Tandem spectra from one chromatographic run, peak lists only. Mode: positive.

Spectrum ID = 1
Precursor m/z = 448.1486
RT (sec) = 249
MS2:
98.976: 9
145.063: 8
158.999: 10
170.997: 7
171.084: 6
185.099: 7
189.005: 8
201.006: 16
219.016: 10
261.034: 12
279.038: 33
289.051: 6
297.042: 6
305.188: 7
324.117: 7
336.139: 6
351.197: 8
369.202: 6
381.139: 6
387.144: 6
396.141: 100
397.151: 15
405.145: 10
411.209: 6
417.155: 6
426.154: 65
426.653: 18
427.152: 12
END

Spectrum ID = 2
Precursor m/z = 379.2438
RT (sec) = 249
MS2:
106.905: 3
157.100: 2
159.069: 4
161.055: 3
187.051: 3
187.117: 4
188.067: 2
190.040: 4
194.113: 5
203.064: 3
219.078: 2
219.171: 4
248.087: 2
265.000: 3
277.178: 36
278.175: 5
278.906: 2
286.133: 2
293.128: 2
299.127: 3
321.117: 3
325.140: 3
335.143: 3
336.038: 4
358.883: 3
360.670: 4
362.083: 6
379.244: 100
END

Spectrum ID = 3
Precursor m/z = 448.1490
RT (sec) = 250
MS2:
85.025: 11
95.016: 7
97.027: 8
127.036: 14
158.996: 10
170.995: 11
177.007: 16
182.998: 11
189.001: 7
199.112: 8
201.004: 14
219.021: 19
233.101: 7
237.026: 15
246.095: 7
261.031: 10
279.037: 19
306.108: 6
315.120: 9
324.122: 11
351.188: 8
387.136: 10
396.144: 100
405.151: 8
415.092: 6
426.156: 51
426.661: 26
427.157: 11
END

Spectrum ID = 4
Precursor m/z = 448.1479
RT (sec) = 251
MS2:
85.027: 8
145.050: 8
158.993: 10
170.991: 8
177.004: 15
189.089: 9
201.007: 8
219.014: 11
243.097: 12
245.141: 33
248.114: 8
261.026: 9
279.030: 16
292.118: 10
315.116: 15
324.127: 20
336.114: 12
348.127: 9
366.133: 8
387.141: 13
394.209: 8
396.145: 100
397.147: 14
405.651: 11
411.215: 9
426.150: 51
426.657: 22
431.228: 11
END

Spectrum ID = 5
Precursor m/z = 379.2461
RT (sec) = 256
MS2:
95.011: 3
115.038: 2
128.024: 3
158.994: 4
165.070: 2
177.002: 5
191.020: 2
195.020: 2
225.097: 2
227.136: 2
264.091: 2
270.869: 3
273.066: 3
275.340: 2
278.041: 2
281.121: 2
302.132: 2
307.119: 7
308.123: 3
315.060: 2
316.123: 10
316.752: 2
339.114: 2
347.126: 14
376.972: 2
377.114: 2
377.154: 3
379.244: 100
END

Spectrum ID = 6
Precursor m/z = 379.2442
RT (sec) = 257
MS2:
95.050: 7
98.964: 4
113.021: 5
116.983: 9
158.991: 11
177.006: 9
199.100: 5
203.077: 5
213.057: 4
217.122: 6
241.157: 6
260.099: 4
265.128: 4
273.110: 5
277.181: 9
294.114: 5
307.116: 9
308.125: 5
313.207: 4
316.126: 16
319.102: 6
324.806: 4
325.133: 5
325.959: 6
347.126: 33
348.132: 7
355.037: 5
379.245: 100
END

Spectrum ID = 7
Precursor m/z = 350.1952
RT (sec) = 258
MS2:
125.003: 9
131.058: 6
143.018: 6
167.071: 6
177.123: 8
182.080: 9
189.054: 100
190.056: 31
211.194: 8
215.105: 6
231.101: 8
247.082: 8
259.095: 83
260.106: 8
263.141: 8
276.066: 8
286.924: 8
291.058: 11
293.094: 9
300.099: 7
305.106: 10
319.091: 6
326.185: 8
330.074: 7
331.652: 9
335.027: 10
348.105: 10
350.193: 18
END

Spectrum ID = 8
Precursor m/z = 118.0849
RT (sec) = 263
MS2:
74.932: 10
78.983: 21
108.998: 5
118.083: 100
END

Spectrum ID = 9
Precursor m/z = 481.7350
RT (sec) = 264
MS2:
121.100: 7
167.123: 4
195.083: 6
199.147: 6
205.008: 4
209.162: 4
245.109: 4
256.113: 4
305.119: 4
306.126: 4
338.111: 4
358.199: 4
361.191: 4
381.670: 5
391.886: 4
399.150: 4
411.099: 4
416.171: 5
439.140: 4
453.222: 5
458.732: 5
465.294: 4
466.729: 6
467.736: 5
468.257: 4
472.727: 11
473.224: 6
481.736: 100
END

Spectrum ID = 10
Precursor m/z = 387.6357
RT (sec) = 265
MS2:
88.985: 22
127.039: 16
135.082: 19
145.101: 17
177.006: 21
177.044: 17
195.012: 26
199.076: 17
201.005: 23
205.021: 18
217.069: 18
234.103: 21
241.120: 17
243.094: 18
251.141: 18
255.094: 25
263.009: 25
264.109: 18
273.118: 27
306.110: 27
315.117: 71
324.121: 56
333.123: 30
337.131: 21
345.130: 42
354.131: 100
359.070: 33
363.135: 76
END

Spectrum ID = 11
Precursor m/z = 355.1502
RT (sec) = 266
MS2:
98.974: 5
130.068: 4
133.070: 4
149.130: 6
161.123: 6
171.192: 6
185.129: 4
194.125: 4
195.095: 4
203.031: 4
209.030: 5
217.123: 6
233.005: 4
233.015: 5
234.271: 4
244.924: 4
254.062: 4
258.925: 5
266.963: 5
273.051: 6
274.116: 4
282.100: 4
287.810: 4
336.180: 6
336.668: 4
353.114: 5
353.225: 16
355.152: 100
END

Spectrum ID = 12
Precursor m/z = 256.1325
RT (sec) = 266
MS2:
95.054: 11
105.032: 14
106.036: 14
138.100: 8
144.076: 10
162.133: 8
170.977: 12
176.065: 13
181.090: 11
184.070: 8
187.033: 14
195.138: 7
201.045: 8
201.172: 10
202.059: 9
205.053: 8
213.080: 10
213.959: 9
224.101: 9
226.085: 29
229.045: 9
234.112: 9
237.174: 8
241.104: 7
243.081: 8
252.949: 17
254.123: 10
256.134: 100
END

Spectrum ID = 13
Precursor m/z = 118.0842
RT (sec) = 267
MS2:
118.085: 100
118.121: 12
END

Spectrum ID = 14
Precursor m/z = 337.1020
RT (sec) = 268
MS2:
85.065: 8
95.013: 6
116.001: 7
153.007: 5
173.025: 5
179.002: 5
179.071: 7
191.039: 5
197.071: 5
219.062: 17
232.089: 6
234.075: 6
234.096: 7
282.092: 16
283.093: 6
288.111: 7
292.116: 19
294.102: 16
294.915: 5
296.123: 8
298.116: 5
302.726: 11
303.117: 6
308.907: 13
312.926: 7
324.113: 5
335.182: 13
337.105: 100
END

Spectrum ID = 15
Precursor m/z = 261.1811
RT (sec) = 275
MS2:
90.034: 4
147.111: 3
161.060: 3
162.064: 4
173.940: 4
175.076: 3
177.049: 2
180.065: 2
180.946: 3
189.049: 4
190.057: 4
191.054: 2
197.035: 2
199.082: 2
202.954: 2
203.068: 3
230.059: 7
232.065: 2
235.883: 4
236.939: 2
237.013: 2
237.932: 2
243.094: 2
245.087: 4
251.092: 2
254.942: 2
261.181: 100
END

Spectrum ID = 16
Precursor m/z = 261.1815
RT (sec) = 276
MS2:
115.050: 8
117.066: 7
131.082: 11
161.057: 7
162.063: 6
175.111: 8
177.055: 8
187.038: 7
189.047: 10
189.068: 8
196.922: 7
200.045: 10
214.006: 5
217.089: 5
218.925: 6
230.050: 11
237.944: 5
242.113: 5
243.106: 6
244.074: 6
258.975: 7
259.302: 5
261.183: 100
END

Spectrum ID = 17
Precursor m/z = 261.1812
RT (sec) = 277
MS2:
86.060: 7
122.102: 6
136.070: 6
149.986: 9
173.045: 6
181.014: 7
188.048: 10
189.048: 8
190.039: 6
201.055: 6
201.913: 6
202.051: 9
202.090: 9
204.175: 6
209.920: 8
213.065: 10
214.220: 11
229.093: 11
230.052: 15
236.933: 6
237.106: 6
239.015: 7
245.079: 15
247.092: 7
251.283: 6
254.956: 8
259.098: 8
261.180: 100
END

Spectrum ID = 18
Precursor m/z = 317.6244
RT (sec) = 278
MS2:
81.034: 11
107.084: 10
164.061: 11
173.092: 13
203.085: 11
213.091: 14
217.099: 12
217.120: 11
221.099: 16
229.098: 21
231.093: 14
234.081: 13
237.096: 10
238.104: 37
239.106: 13
243.095: 35
252.097: 23
253.099: 17
256.086: 11
261.106: 17
269.104: 12
273.111: 12
274.088: 15
282.093: 17
283.102: 100
291.090: 12
295.106: 31
305.127: 10
END

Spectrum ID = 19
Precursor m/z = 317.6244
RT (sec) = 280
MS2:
97.989: 24
135.082: 17
152.046: 26
155.053: 24
162.066: 17
162.988: 31
178.064: 17
203.093: 21
210.082: 27
211.087: 27
215.095: 21
217.101: 18
217.120: 22
218.112: 16
221.101: 20
229.104: 86
238.104: 37
240.062: 18
243.098: 36
252.107: 32
259.101: 18
260.095: 20
263.059: 16
282.089: 100
283.100: 31
285.093: 28
295.108: 19
315.120: 17
END

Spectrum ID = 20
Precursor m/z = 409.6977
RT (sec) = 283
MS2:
130.063: 14
170.058: 1
171.060: 1
216.105: 1
229.086: 2
251.103: 1
261.099: 1
296.107: 1
315.132: 1
324.665: 1
327.089: 1
332.165: 1
339.148: 1
345.172: 1
345.671: 2
360.181: 2
370.150: 1
374.177: 1
379.159: 1
381.158: 1
387.121: 2
387.187: 1
395.699: 2
396.198: 2
396.698: 1
400.700: 1
408.179: 1
409.698: 100
END

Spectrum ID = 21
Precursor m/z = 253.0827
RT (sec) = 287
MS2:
95.041: 4
117.995: 4
119.044: 4
125.018: 3
148.953: 6
166.088: 12
178.088: 5
188.125: 4
195.911: 8
201.166: 6
206.916: 5
210.034: 7
210.154: 8
227.135: 5
228.958: 13
233.123: 5
235.171: 4
237.179: 3
243.122: 10
253.082: 100
END

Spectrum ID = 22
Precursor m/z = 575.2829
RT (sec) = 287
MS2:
171.103: 15
183.117: 23
185.134: 15
215.106: 15
219.107: 15
225.124: 17
231.086: 16
255.212: 18
257.155: 16
307.158: 16
313.137: 16
328.148: 15
337.186: 22
349.136: 15
355.186: 47
393.214: 15
415.218: 16
451.203: 59
469.222: 100
470.223: 57
470.705: 15
515.266: 23
516.261: 17
516.295: 23
529.254: 18
537.193: 17
572.262: 15
575.288: 25
END

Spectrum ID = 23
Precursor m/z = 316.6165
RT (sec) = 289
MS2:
97.989: 4
149.056: 6
182.108: 4
207.086: 5
209.089: 4
211.081: 4
215.086: 5
224.087: 8
229.079: 4
233.081: 4
238.080: 7
241.079: 4
243.078: 9
245.089: 4
246.083: 4
246.102: 6
251.093: 11
260.094: 6
268.092: 7
273.092: 16
273.320: 4
282.091: 100
282.238: 4
283.093: 5
285.096: 6
291.102: 13
294.102: 25
305.108: 5
END

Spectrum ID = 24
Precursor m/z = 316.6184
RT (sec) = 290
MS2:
149.059: 8
178.067: 3
206.079: 3
207.085: 4
214.097: 3
215.083: 6
220.093: 3
242.094: 3
251.095: 4
268.099: 3
273.090: 11
282.093: 100
283.099: 8
284.096: 3
285.102: 5
291.096: 9
294.100: 19
296.098: 3
305.110: 5
END

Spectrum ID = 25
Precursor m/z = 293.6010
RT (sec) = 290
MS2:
95.015: 5
107.081: 6
129.070: 7
133.065: 5
141.064: 6
145.100: 8
148.082: 5
149.058: 6
161.059: 7
177.121: 5
179.088: 5
180.061: 7
184.018: 5
187.040: 6
188.062: 6
195.088: 6
199.080: 5
206.079: 6
213.075: 8
219.136: 13
229.101: 6
248.077: 7
271.090: 7
271.315: 6
273.103: 11
282.092: 100
283.030: 6
285.107: 8
END

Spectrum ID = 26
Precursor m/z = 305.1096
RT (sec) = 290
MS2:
114.967: 16
118.077: 17
141.054: 19
147.109: 18
149.137: 18
161.066: 26
162.992: 18
170.066: 17
177.065: 16
178.065: 21
185.080: 27
199.067: 23
211.095: 17
216.069: 18
217.012: 21
224.093: 20
240.056: 17
267.111: 18
268.092: 19
273.087: 17
273.292: 24
280.696: 17
282.091: 100
283.079: 22
294.101: 36
295.112: 19
303.149: 20
305.106: 20
END

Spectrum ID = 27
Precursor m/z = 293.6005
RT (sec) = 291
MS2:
94.985: 13
97.992: 15
121.107: 17
122.072: 12
123.051: 14
137.069: 17
141.039: 16
144.013: 12
159.085: 17
165.030: 16
167.014: 14
179.036: 13
180.064: 13
181.101: 16
191.014: 12
200.012: 14
202.073: 20
204.063: 15
223.082: 14
230.092: 12
243.066: 12
244.056: 16
264.107: 17
266.026: 12
268.090: 13
269.135: 18
281.086: 15
282.094: 100
END

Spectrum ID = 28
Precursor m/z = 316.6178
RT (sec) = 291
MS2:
133.102: 3
145.101: 3
149.058: 9
157.070: 4
157.099: 3
215.056: 3
215.083: 6
223.069: 3
228.792: 3
238.100: 3
242.090: 5
251.090: 4
268.092: 6
272.093: 7
273.085: 6
282.094: 100
285.106: 4
291.099: 17
292.124: 3
293.699: 3
294.068: 4
294.105: 16
305.108: 5
END

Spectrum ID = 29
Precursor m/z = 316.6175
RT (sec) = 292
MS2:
147.044: 5
149.058: 6
157.070: 5
167.056: 5
183.113: 6
186.088: 7
188.038: 6
209.083: 5
209.251: 5
215.082: 9
217.081: 6
229.084: 15
233.080: 9
234.089: 7
235.059: 5
242.088: 8
247.065: 5
247.112: 6
272.122: 6
273.085: 17
273.306: 5
282.092: 100
283.106: 13
285.098: 6
294.093: 6
295.951: 5
301.141: 6
305.023: 5
END

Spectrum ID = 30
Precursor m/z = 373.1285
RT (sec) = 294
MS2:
151.111: 7
163.077: 8
176.049: 7
194.071: 7
203.028: 7
211.056: 11
227.052: 9
235.163: 6
255.139: 7
259.166: 8
288.063: 9
291.030: 9
296.866: 7
312.082: 7
326.027: 8
327.157: 9
329.098: 11
339.095: 11
343.077: 24
344.088: 9
350.657: 9
352.680: 13
353.755: 9
357.096: 7
357.262: 9
358.377: 8
371.200: 8
373.129: 100
END

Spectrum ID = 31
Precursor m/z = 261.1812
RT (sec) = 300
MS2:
133.015: 3
149.134: 4
177.125: 3
180.945: 3
187.066: 2
189.058: 2
192.074: 3
209.947: 2
218.093: 2
219.050: 2
219.076: 2
229.078: 2
230.054: 6
235.096: 4
236.941: 4
237.941: 3
238.946: 3
244.940: 2
246.150: 3
254.959: 3
261.181: 100
END

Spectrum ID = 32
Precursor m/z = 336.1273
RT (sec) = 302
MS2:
85.060: 51
133.101: 36
138.140: 47
139.004: 35
140.000: 39
158.010: 49
161.130: 44
176.022: 53
178.922: 35
190.065: 39
195.110: 35
197.070: 48
206.194: 41
208.096: 37
213.090: 49
234.089: 100
237.044: 47
243.077: 44
272.909: 51
279.161: 37
282.108: 71
284.106: 39
290.136: 53
294.121: 40
303.145: 43
312.933: 40
323.211: 44
325.117: 36
END

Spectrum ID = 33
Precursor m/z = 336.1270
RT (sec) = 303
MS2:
94.072: 48
123.108: 52
124.091: 74
134.994: 100
137.126: 52
141.021: 83
145.055: 50
145.101: 56
158.993: 54
171.079: 54
179.075: 56
190.077: 54
195.125: 59
199.091: 50
213.088: 57
233.147: 57
252.103: 54
255.103: 78
258.987: 54
259.114: 67
261.102: 72
264.097: 50
268.116: 54
275.154: 67
289.130: 70
293.140: 54
330.927: 83
334.188: 65
END

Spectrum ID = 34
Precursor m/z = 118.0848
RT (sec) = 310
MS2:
76.926: 5
96.994: 7
118.085: 100
END

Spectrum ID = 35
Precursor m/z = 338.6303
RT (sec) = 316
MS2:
95.051: 12
98.976: 24
116.983: 36
123.115: 15
131.084: 13
134.997: 19
139.996: 17
158.011: 25
171.108: 15
176.024: 56
213.088: 15
215.064: 13
216.113: 12
217.123: 10
222.088: 14
225.084: 15
229.099: 35
234.090: 20
239.110: 11
243.095: 16
252.095: 13
259.114: 14
264.101: 22
273.101: 21
282.113: 13
295.100: 15
304.097: 12
337.104: 100
END

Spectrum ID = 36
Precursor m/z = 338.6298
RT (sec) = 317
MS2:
98.974: 46
116.985: 84
134.995: 30
135.080: 27
140.001: 37
153.005: 21
158.013: 26
159.114: 15
175.111: 15
176.022: 56
187.113: 16
216.113: 71
225.084: 21
229.097: 24
234.091: 79
238.104: 17
243.096: 100
250.107: 18
252.099: 16
255.103: 16
259.117: 18
264.101: 42
265.094: 23
273.109: 17
274.097: 26
282.111: 20
304.110: 27
337.103: 38
END

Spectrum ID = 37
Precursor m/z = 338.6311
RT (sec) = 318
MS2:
81.032: 41
95.045: 20
98.975: 100
116.987: 51
134.993: 28
135.079: 29
140.001: 24
153.007: 58
155.053: 24
158.011: 79
176.021: 67
195.085: 20
213.075: 20
215.108: 19
216.111: 54
220.091: 20
229.098: 32
234.090: 90
243.095: 52
250.105: 26
252.096: 38
259.112: 20
264.101: 40
265.097: 22
273.106: 27
274.096: 23
282.113: 23
337.102: 61
END

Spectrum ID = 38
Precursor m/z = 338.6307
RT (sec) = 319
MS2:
81.033: 17
98.973: 38
116.985: 47
134.997: 28
135.081: 30
149.094: 18
158.013: 61
171.117: 17
176.026: 28
187.111: 15
213.096: 14
216.113: 33
220.094: 27
220.115: 16
221.099: 18
225.087: 18
229.101: 16
234.091: 47
243.096: 48
251.109: 15
252.099: 49
265.082: 34
273.103: 45
282.113: 25
286.094: 20
304.104: 21
337.057: 19
337.102: 100
END

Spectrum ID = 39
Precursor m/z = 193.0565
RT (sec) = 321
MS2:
98.987: 8
114.969: 7
116.059: 9
128.948: 5
129.066: 8
135.042: 17
139.048: 13
140.055: 10
141.068: 8
149.128: 10
153.002: 6
155.085: 15
159.035: 8
168.057: 13
169.032: 9
170.040: 100
173.068: 8
177.028: 8
179.046: 95
179.121: 6
182.048: 8
183.059: 11
184.052: 7
191.039: 4
193.056: 56
END

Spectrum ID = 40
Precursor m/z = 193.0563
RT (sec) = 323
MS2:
81.074: 7
93.068: 6
95.093: 7
117.964: 5
128.059: 8
130.021: 6
137.024: 8
138.097: 6
139.031: 6
147.046: 9
148.024: 5
152.028: 9
153.067: 6
156.046: 6
161.036: 12
161.060: 8
169.999: 6
170.040: 100
178.875: 6
179.044: 59
181.031: 5
182.051: 10
184.057: 34
184.140: 5
189.025: 5
190.055: 6
193.056: 42
END

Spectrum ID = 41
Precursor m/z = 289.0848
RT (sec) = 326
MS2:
152.028: 3
155.084: 3
161.034: 4
170.041: 4
175.038: 6
183.080: 3
187.036: 4
211.073: 7
213.051: 7
229.084: 25
230.088: 3
248.062: 3
251.068: 18
257.064: 24
266.070: 80
267.069: 3
269.077: 7
275.074: 100
276.076: 6
278.077: 4
285.044: 5
287.082: 6
END

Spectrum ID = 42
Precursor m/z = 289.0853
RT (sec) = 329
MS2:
155.084: 4
161.034: 4
175.038: 5
187.037: 6
211.074: 6
213.051: 5
229.085: 23
230.088: 4
248.062: 6
251.065: 13
257.063: 32
266.069: 97
267.070: 4
268.067: 3
269.079: 3
275.074: 100
276.077: 4
278.078: 5
284.077: 5
285.041: 3
287.082: 5
END

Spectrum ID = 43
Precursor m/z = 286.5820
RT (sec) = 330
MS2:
76.000: 4
157.065: 4
161.034: 4
175.038: 9
183.078: 4
184.090: 4
185.059: 6
201.055: 4
211.074: 9
213.055: 10
229.086: 25
230.079: 3
240.748: 3
250.072: 4
251.177: 3
257.035: 6
257.067: 32
258.067: 5
266.068: 79
266.813: 4
269.077: 3
273.075: 16
275.023: 6
275.075: 100
276.080: 6
278.072: 7
279.019: 4
285.040: 8
END

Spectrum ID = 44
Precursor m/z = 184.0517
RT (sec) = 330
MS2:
124.035: 13
128.053: 9
131.976: 6
133.038: 5
134.020: 6
141.958: 10
142.047: 5
143.022: 9
152.033: 29
156.140: 5
159.966: 24
161.036: 81
163.000: 6
164.040: 5
170.008: 9
170.039: 100
170.204: 5
172.037: 4
172.966: 5
173.043: 6
177.976: 6
178.022: 5
178.982: 4
179.045: 63
180.052: 5
182.058: 19
182.092: 5
184.051: 10
END

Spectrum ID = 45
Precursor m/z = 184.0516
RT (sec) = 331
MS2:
97.968: 5
104.059: 5
115.979: 5
123.010: 5
128.965: 7
129.072: 7
131.975: 6
133.043: 7
142.044: 8
147.962: 7
152.030: 16
152.098: 7
155.077: 5
156.145: 5
159.942: 6
159.970: 15
161.034: 60
161.998: 6
164.038: 5
170.039: 100
171.043: 7
172.031: 7
179.022: 5
179.047: 18
179.997: 6
180.048: 5
182.045: 20
182.224: 8
END

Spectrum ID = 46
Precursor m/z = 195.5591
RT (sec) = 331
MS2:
129.067: 4
133.023: 4
133.038: 4
135.044: 3
143.025: 11
155.082: 5
156.026: 3
161.035: 100
162.033: 5
170.041: 92
170.144: 4
170.848: 4
171.047: 5
171.079: 5
172.020: 4
173.044: 12
174.968: 5
179.047: 20
179.855: 4
182.051: 11
184.054: 14
187.172: 3
191.053: 3
193.057: 39
END

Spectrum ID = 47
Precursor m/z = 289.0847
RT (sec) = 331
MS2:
159.046: 4
168.054: 4
170.021: 4
175.029: 5
187.037: 8
190.051: 4
193.162: 4
201.033: 5
201.053: 5
211.070: 9
229.086: 22
230.084: 8
248.057: 5
251.068: 20
251.208: 5
252.064: 3
256.976: 3
257.065: 20
257.250: 4
266.069: 62
266.216: 4
267.075: 8
273.066: 6
275.074: 100
277.770: 8
278.080: 4
284.083: 4
285.038: 6
END

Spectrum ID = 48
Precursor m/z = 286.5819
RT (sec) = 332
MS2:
93.067: 6
125.094: 6
153.063: 10
168.055: 9
172.083: 6
175.039: 13
211.073: 18
211.132: 9
213.047: 12
221.926: 8
225.949: 7
229.084: 25
230.082: 9
232.184: 9
242.218: 6
244.926: 8
247.954: 9
248.062: 10
256.241: 7
257.042: 7
257.073: 16
257.275: 7
262.104: 6
266.044: 9
266.070: 38
267.071: 10
275.073: 100
284.084: 9
END

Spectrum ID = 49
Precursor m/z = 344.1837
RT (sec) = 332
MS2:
162.053: 5
163.056: 4
172.072: 4
186.094: 5
188.069: 24
189.057: 9
189.071: 10
190.055: 4
195.050: 5
200.068: 18
212.074: 3
224.104: 5
227.093: 7
241.081: 4
242.115: 100
243.115: 7
259.093: 6
260.128: 16
344.186: 96
END

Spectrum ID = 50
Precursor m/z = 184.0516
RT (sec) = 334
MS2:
97.968: 10
133.042: 9
133.979: 21
140.989: 10
141.959: 22
142.042: 6
143.014: 14
143.996: 17
145.061: 10
152.031: 12
157.091: 12
158.009: 11
159.010: 15
159.968: 47
160.966: 10
161.034: 86
161.129: 16
162.003: 11
170.040: 100
172.966: 8
178.975: 8
179.045: 95
182.041: 38
END

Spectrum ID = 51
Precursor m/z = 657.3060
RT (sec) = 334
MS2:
172.057: 1
187.098: 2
227.090: 4
227.124: 1
233.152: 1
244.061: 1
245.140: 2
267.113: 3
303.928: 1
345.057: 1
369.107: 1
396.251: 1
413.089: 1
413.180: 13
415.122: 1
453.120: 1
453.206: 8
496.135: 1
508.433: 1
509.775: 1
519.550: 1
562.911: 1
571.765: 1
574.175: 1
574.681: 1
577.716: 1
578.939: 1
657.307: 100
END

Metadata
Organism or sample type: Citrus sinensis
MS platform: maXis 4G
Preparation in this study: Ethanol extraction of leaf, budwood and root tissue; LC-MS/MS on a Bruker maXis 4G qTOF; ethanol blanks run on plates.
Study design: Ethanol extracts of sweet orange (Citrus sinensis) trees from Florida orchards were profiled by LC-MS to study citrus greening (HLB). Trees classed as survivors, sick or non-survivors were sampled across groves, rootstocks and scions, in leaf, budwood and root tissue over two years.
Disease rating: 2.5
Extract: ethanol
Strain: Parson Brown scion
Health: Survivor
Setting: orchard grove
Genotype: rootstock Sour Orange
Material: Leaf
Study: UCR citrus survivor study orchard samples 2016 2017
